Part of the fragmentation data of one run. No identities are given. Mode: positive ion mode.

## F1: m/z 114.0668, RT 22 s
m/z	rel_int
114.067	999
96.084	43
96.077	10
86.075	138
72.052	18
72.042	9
69.077	30

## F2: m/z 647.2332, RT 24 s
m/z	rel_int
647.238	999
629.230	419
564.926	151
549.062	187
548.951	213
546.952	182
482.925	188
401.037	191
318.922	158
302.945	202
301.045	200
300.943	157
299.042	206
220.943	147

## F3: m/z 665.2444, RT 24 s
m/z	rel_int
665.245	999
647.234	452
629.218	230
587.210	185
566.922	95
529.210	290
484.930	149
443.140	291
333.108	196
320.920	100
315.133	523
315.096	115
299.042	163
297.123	117

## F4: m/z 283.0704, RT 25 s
m/z	rel_int
283.070	999
241.102	16
223.097	147
181.086	253
163.074	24
139.042	15
114.962	55

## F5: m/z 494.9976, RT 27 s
m/z	rel_int
494.994	194
450.981	54
397.023	154
396.905	54
299.045	999

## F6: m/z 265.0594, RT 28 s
m/z	rel_int
265.062	999
223.976	26
205.066	50
183.044	12
182.964	71
181.085	47
166.952	68
166.932	11
152.049	81
149.017	21
145.031	31
145.009	68
138.975	85
83.054	16

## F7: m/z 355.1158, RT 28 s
m/z	rel_int
338.091	999
337.272	173
311.028	166
309.004	201
296.133	122
295.011	121
294.992	384
294.932	283
272.948	228
265.016	153
247.094	272
201.089	250
163.019	120
160.060	119

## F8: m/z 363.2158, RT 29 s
m/z	rel_int
363.221	999
346.019	729
345.199	101
327.200	148
303.107	71
303.084	71
302.044	142
302.024	369
297.187	94
281.036	838
138.979	96
136.975	88
123.086	76
121.063	112

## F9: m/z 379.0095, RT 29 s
m/z	rel_int
332.982	115
296.925	239
294.942	86
290.922	43
288.998	107
281.034	999
278.947	63
252.914	100
236.954	39
214.950	55
138.973	49
136.939	49

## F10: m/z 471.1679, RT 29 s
m/z	rel_int
471.169	999
429.185	173
429.156	144
411.177	77
411.153	77
371.164	88
369.157	73
326.146	114
325.118	269
311.135	67
299.158	39
281.130	97
277.094	51
265.053	124

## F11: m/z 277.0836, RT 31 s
m/z	rel_int
277.083	999
217.096	79
217.025	39
217.012	53
203.081	191
194.063	99
157.051	262
98.983	71

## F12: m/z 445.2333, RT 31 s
m/z	rel_int
445.235	999
427.026	22
404.085	52
404.067	21
385.171	41
363.065	40
347.030	39
287.099	18
271.210	26
253.204	46
251.117	58
251.102	188
59.076	43
59.065	276

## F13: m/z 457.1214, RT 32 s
m/z	rel_int
457.122	999
439.115	28
359.980	102
233.011	137
217.022	218

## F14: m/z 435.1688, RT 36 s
m/z	rel_int
435.167	999
417.159	42
379.106	171
376.260	441
229.002	437
195.032	60
183.040	232
165.030	244
159.022	58
147.022	133
135.020	32
129.009	47
117.010	129
59.066	80

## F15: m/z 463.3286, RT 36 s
m/z	rel_int
463.322	999
430.074	222
421.117	49
403.104	36
403.072	629
376.281	69
376.261	976
302.182	83

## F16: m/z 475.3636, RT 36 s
m/z	rel_int
475.366	999
415.276	25
415.211	212
415.175	31
414.204	43
376.260	676
100.115	86

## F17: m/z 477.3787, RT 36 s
m/z	rel_int
477.376	999
417.173	53
400.217	59
378.253	101
376.261	500
195.036	36
193.100	15
102.129	287
102.089	87
101.071	22
60.082	32

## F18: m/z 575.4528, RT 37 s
m/z	rel_int
575.453	999
573.496	41
557.256	41
539.288	60
515.260	59
515.190	59
387.740	51
376.254	312
200.222	12
200.199	355
200.147	73
195.035	24
142.158	236

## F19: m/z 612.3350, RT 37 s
m/z	rel_int
612.332	243
571.087	67
377.268	66
376.257	72
237.084	999
195.036	297
134.979	36
116.969	41

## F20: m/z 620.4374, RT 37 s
m/z	rel_int
620.437	312
481.950	106
335.219	79
245.186	999
143.110	51

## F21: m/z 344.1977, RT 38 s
m/z	rel_int
344.196	526
327.077	103
327.010	110
286.147	560
285.243	68
285.205	171
251.001	51
201.052	167
183.184	110
164.077	41
152.064	80
112.077	43
85.031	256
59.064	999

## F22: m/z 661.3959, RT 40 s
m/z	rel_int
661.394	278
376.261	106
286.144	999
201.054	66

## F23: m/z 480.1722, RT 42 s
m/z	rel_int
480.174	126
463.163	44
407.103	31
286.144	182
201.054	39
195.036	999
116.969	187

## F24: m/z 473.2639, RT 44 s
m/z	rel_int
473.264	999
454.967	41
432.258	107
432.180	94
413.094	65
394.970	38
390.970	55
287.082	44
279.092	222
237.078	20
232.982	39
195.037	316
116.970	84
59.065	292

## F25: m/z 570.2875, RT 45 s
m/z	rel_int
570.287	824
195.036	999
116.968	142

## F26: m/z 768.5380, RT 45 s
m/z	rel_int
768.537	205
751.513	95
393.285	630
376.259	999

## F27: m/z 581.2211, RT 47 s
m/z	rel_int
581.225	579
295.109	30
195.036	999
116.969	117

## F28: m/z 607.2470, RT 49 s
m/z	rel_int
590.228	999
534.163	121
478.102	48
369.178	50
313.121	58
181.028	43

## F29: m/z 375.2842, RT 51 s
m/z	rel_int
375.287	999
314.985	803
314.930	70
293.016	67
293.003	84
272.902	65
232.982	291
185.132	214
146.874	71
85.054	90
85.043	354

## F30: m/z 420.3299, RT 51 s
m/z	rel_int
420.326	999
325.036	290
313.004	38
195.124	544
195.037	180
191.181	290
153.127	66
151.096	132
135.115	100
121.103	189
91.053	61

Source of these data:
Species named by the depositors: Homo sapiens/Rattus norvegicus
Method: QTOF positive mode
Data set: Metabolomics Workbench ST000661 - GNPS - CHOICE clinical weight loss study
